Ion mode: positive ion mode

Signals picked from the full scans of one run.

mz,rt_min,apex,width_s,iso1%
232.930,0.05,5.9e3,2,-
231.910,0.12,5.7e3,4,-
232.927,0.22,6.2e3,14,-
272.936,0.22,5.9e3,14,-
273.955,0.23,1.5e4,2,-
279.096,0.25,6.4e3,2,-
232.930,0.25,5.8e3,3,-
273.958,0.26,1.4e4,3,-
297.117,0.27,5.3e3,2,-
203.223,0.28,5.0e4,2,-
295.122,0.28,7.4e3,2,-
265.146,0.29,8.1e3,2,-
146.164,0.29,2.8e4,2,9
129.137,0.29,2.7e4,2,8
112.112,0.29,2.3e4,2,7
245.234,0.30,1.1e4,2,-
274.968,0.30,8.8e3,2,-
113.962,0.30,3.7e4,18,-
187.057,0.30,2.6e4,2,17
168.025,0.30,1.0e4,2,-
145.009,0.30,8.1e3,1,-
186.035,0.30,5.4e3,2,-
225.988,0.31,4.4e4,1,-
82.013,0.31,4.1e4,2,13
151.036,0.31,3.5e4,2,-
239.969,0.31,2.8e4,1,-
198.940,0.31,2.5e4,2,-
257.979,0.31,2.3e4,2,-
169.045,0.31,2.0e4,1,-
255.942,0.31,1.9e4,2,-
146.029,0.31,1.6e4,2,-
182.963,0.31,1.4e4,2,-
274.141,0.31,1.3e4,2,-
126.998,0.31,1.2e4,2,-
323.094,0.31,1.1e4,2,37
258.989,0.31,1.1e4,1,-
200.974,0.31,1.1e4,1,-
168.565,0.31,9.6e3,2,-
300.079,0.31,9.0e3,2,-
341.105,0.31,8.4e3,1,-
159.561,0.31,7.6e3,2,-
73.531,0.31,7.5e3,2,-
178.121,0.31,6.7e3,2,-
239.035,0.31,6.1e3,2,-
195.995,0.31,6.0e3,1,-
152.036,0.31,5.8e3,2,-
153.032,0.31,5.5e3,2,-
95.059,0.31,3.1e4,2,6
109.075,0.31,2.8e4,2,-
126.101,0.31,1.8e4,2,-
342.104,0.31,6.4e3,1,-
84.080,0.32,3.9e4,1,-
215.089,0.32,3.6e4,1,-
309.169,0.32,1.3e4,1,-
317.053,0.32,6.1e3,2,-
404.997,0.32,4.8e4,1,-
236.070,0.32,1.7e4,2,-
437.110,0.32,1.5e4,1,-
169.094,0.32,1.2e4,1,-
540.974,0.32,9.5e3,1,-
320.871,0.33,5.6e4,1,-
343.029,0.33,4.0e4,1,-
336.847,0.33,3.8e4,2,-
191.077,0.33,3.7e4,1,-
459.105,0.33,3.0e4,1,-
578.944,0.33,3.0e4,1,-
304.895,0.33,2.4e4,1,-
475.078,0.33,1.9e4,1,-
443.130,0.33,1.6e4,1,-
556.948,0.33,1.5e4,1,-
189.160,0.33,1.1e4,1,-
472.822,0.33,9.8e3,1,-
200.041,0.33,6.7e3,1,-
646.929,0.33,6.3e3,1,-
540.814,0.33,6.0e3,1,-
178.058,0.33,5.4e3,2,-
640.906,0.33,5.3e3,1,-
442.801,0.33,4.9e4,1,-
478.844,0.33,4.7e4,1,-
216.014,0.33,4.5e4,1,-
526.765,0.33,4.0e4,1,-
358.838,0.33,3.5e4,1,-
526.929,0.33,3.1e4,1,-
610.890,0.33,3.1e4,1,-
291.016,0.33,3.1e4,1,-
390.950,0.33,2.9e4,1,-
306.988,0.33,2.8e4,1,-
512.789,0.33,2.7e4,1,-
562.804,0.33,2.4e4,1,-
342.862,0.33,2.4e4,1,-
578.779,0.33,2.4e4,1,-
496.814,0.33,2.2e4,1,-
428.826,0.33,2.2e4,1,-
124.922,0.33,2.1e4,1,-
387.009,0.33,1.9e4,1,-
462.866,0.33,1.2e4,1,-
458.940,0.33,1.1e4,1,-
730.727,0.33,1.1e4,1,-
367.964,0.33,9.9e3,1,-
260.899,0.33,9.7e3,1,-
188.176,0.33,8.8e3,2,-
319.020,0.34,1.2e4,1,-
197.101,0.34,7.9e3,2,-
179.091,0.34,5.4e3,2,-
212.853,0.34,5.7e4,1,-
239.921,0.34,5.0e4,1,-
213.075,0.34,3.3e4,1,-
196.877,0.34,2.9e4,1,-
291.977,0.34,2.5e4,1,-
214.850,0.34,1.1e4,1,-
300.973,0.34,6.0e3,2,-
203.933,0.35,1.1e4,1,-
459.044,0.35,9.0e3,1,-
180.904,0.35,7.5e3,1,-
156.884,0.35,5.4e3,1,-
206.056,0.35,5.7e4,1,-
158.092,0.35,5.7e4,2,-
290.149,0.35,5.1e4,2,-
156.076,0.35,4.8e4,2,-
358.189,0.35,4.8e4,1,-
110.071,0.35,3.6e4,2,-
189.135,0.35,2.4e4,1,-
348.934,0.35,2.3e4,1,-
337.173,0.35,2.3e4,1,-
399.150,0.35,2.2e4,1,23
364.910,0.35,1.9e4,2,-
369.031,0.35,1.9e4,1,-
162.955,0.35,1.5e4,2,-
185.959,0.35,1.4e4,2,-
263.015,0.35,1.3e4,1,-
385.005,0.35,1.2e4,1,-
495.933,0.35,1.1e4,1,-
221.020,0.35,1.0e4,2,-
157.108,0.35,8.6e3,2,-
169.985,0.35,8.4e3,1,-
353.055,0.35,6.8e3,1,-
374.097,0.35,6.5e3,1,-
367.142,0.36,2.7e4,1,-
137.071,0.36,2.2e4,1,-
441.181,0.36,2.1e4,1,-
124.999,0.36,2.0e4,1,-
254.021,0.36,1.9e4,1,-
304.163,0.36,1.1e4,2,-
420.166,0.36,1.1e4,1,-
250.093,0.36,1.0e4,2,-
326.032,0.36,1.0e4,2,-
362.012,0.36,9.9e3,2,-
220.081,0.36,9.1e3,2,-
238.046,0.36,9.0e3,2,-
300.062,0.36,6.2e3,1,-
391.194,0.36,6.1e3,2,-
336.950,0.36,5.6e3,3,-
532.003,0.36,5.5e3,1,-
301.188,0.36,5.5e3,1,-
527.075,0.36,3.3e4,1,21
84.043,0.36,2.9e4,1,-
159.076,0.36,2.6e4,1,-
511.103,0.36,2.2e4,2,21
270.067,0.36,1.9e4,2,-
234.097,0.36,1.7e4,2,-
298.995,0.36,1.4e4,2,-
283.020,0.36,1.4e4,2,-
126.021,0.36,1.1e4,2,-
102.054,0.36,9.8e3,2,-
313.055,0.36,7.9e3,8,-
344.033,0.36,7.0e3,2,-
276.157,0.36,6.2e3,3,-
442.014,0.36,6.0e3,1,-
320.979,0.36,5.7e3,3,-
284.081,0.37,4.5e4,2,-
292.104,0.37,3.1e4,1,-
310.116,0.37,1.5e4,2,-
219.047,0.37,1.3e4,2,-
340.022,0.37,1.0e4,2,-
322.036,0.37,8.5e3,2,-
306.063,0.37,7.1e3,3,-
549.059,0.37,6.2e3,2,-
129.065,0.37,1.1e4,2,-
501.045,0.37,5.6e3,2,-
114.065,0.38,4.6e4,2,-
288.246,0.38,4.3e4,2,-
146.117,0.38,2.6e4,1,-
170.034,0.38,1.2e4,2,-
274.093,0.38,9.9e3,3,-
158.128,0.38,9.3e3,2,-
332.097,0.38,8.0e3,3,-
115.049,0.38,6.5e3,2,-
260.172,0.38,2.9e4,2,-
543.139,0.38,2.0e4,2,16
171.149,0.38,1.5e4,2,-
527.164,0.38,1.3e4,2,-
228.978,0.38,9.5e3,3,-
479.057,0.38,5.6e3,3,-
689.220,0.39,4.3e4,2,21
317.195,0.39,2.8e4,2,-
369.252,0.39,2.4e4,2,22
415.054,0.39,1.4e4,2,-
329.195,0.39,1.2e4,2,21
293.065,0.39,8.3e3,2,-
318.188,0.39,5.8e3,2,-
